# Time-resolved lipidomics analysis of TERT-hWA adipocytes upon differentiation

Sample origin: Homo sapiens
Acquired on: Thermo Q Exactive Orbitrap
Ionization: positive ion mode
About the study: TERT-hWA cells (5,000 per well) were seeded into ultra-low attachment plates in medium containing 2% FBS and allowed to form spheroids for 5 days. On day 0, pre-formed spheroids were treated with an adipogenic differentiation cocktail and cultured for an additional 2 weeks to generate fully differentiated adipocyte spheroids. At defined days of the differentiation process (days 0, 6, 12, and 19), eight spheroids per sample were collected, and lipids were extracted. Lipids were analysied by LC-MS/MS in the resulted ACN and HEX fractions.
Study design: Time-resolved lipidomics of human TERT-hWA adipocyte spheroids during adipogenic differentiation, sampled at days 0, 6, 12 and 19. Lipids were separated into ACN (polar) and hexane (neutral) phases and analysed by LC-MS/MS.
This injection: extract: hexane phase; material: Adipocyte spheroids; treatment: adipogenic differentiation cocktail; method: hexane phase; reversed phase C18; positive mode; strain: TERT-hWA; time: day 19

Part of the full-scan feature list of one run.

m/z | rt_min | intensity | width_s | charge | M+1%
256.8509 | 0.23 | 1.1e4 | 11 | - | -
257.1906 | 0.37 | 1.1e4 | 30 | - | -
311.2563 | 0.37 | 9.7e3 | 22 | - | -
354.8222 | 0.37 | 9.5e3 | 24 | - | -
390.2494 | 0.42 | 1.0e4 | 30 | - | -
628.7853 | 0.46 | 9.6e3 | 22 | - | -
251.0005 | 0.46 | 9.1e3 | 27 | - | -
484.8524 | 0.51 | 1.1e4 | 19 | - | -
447.8314 | 0.51 | 1.1e4 | 16 | - | -
277.2161 | 0.55 | 9.4e3 | 27 | - | -
331.2232 | 0.55 | 8.8e3 | 32 | - | -
586.8012 | 0.60 | 1.0e4 | 22 | - | -
299.2585 | 0.64 | 1.1e4 | 19 | - | -
420.8855 | 0.78 | 2.2e5 | 14 | - | -
474.2913 | 0.78 | 2.1e5 | 8 | - | -
410.8568 | 0.78 | 1.3e5 | 14 | - | -
488.8734 | 0.78 | 1.2e5 | 16 | - | -
340.2126 | 0.78 | 1.2e5 | 27 | - | -
342.8692 | 0.78 | 1.1e5 | 14 | - | -
556.8603 | 0.78 | 9.4e4 | 16 | - | -
624.8474 | 0.78 | 8.1e4 | 19 | - | -
251.1647 | 0.78 | 7.1e4 | 27 | - | -
412.8535 | 0.78 | 6.4e4 | 16 | - | -
457.2782 | 0.78 | 5.3e4 | 11 | - | -
422.8829 | 0.78 | 4.4e4 | 16 | - | -
352.2485 | 0.78 | 3.7e4 | 22 | - | -
266.1599 | 0.82 | 2.4e5 | 14 | - | -
490.3228 | 0.82 | 2.3e5 | 11 | - | -
416.2857 | 0.82 | 2.2e5 | 13 | - | -
298.2036 | 0.82 | 2.1e5 | 16 | - | -
310.1862 | 0.82 | 1.9e5 | 8 | - | -
296.1698 | 0.82 | 1.6e5 | 11 | - | -
296.1897 | 0.82 | 1.6e5 | 8 | - | -
257.2225 | 0.82 | 1.5e5 | 11 | - | -
358.2246 | 0.82 | 1.3e5 | 11 | - | -
460.3114 | 0.82 | 1.3e5 | 11 | - | -
283.1516 | 0.82 | 9.5e4 | 16 | - | -
398.2551 | 0.82 | 9.2e4 | 11 | - | -
504.3382 | 0.82 | 8.7e4 | 11 | - | -
260.1496 | 0.82 | 8.6e4 | 24 | - | -
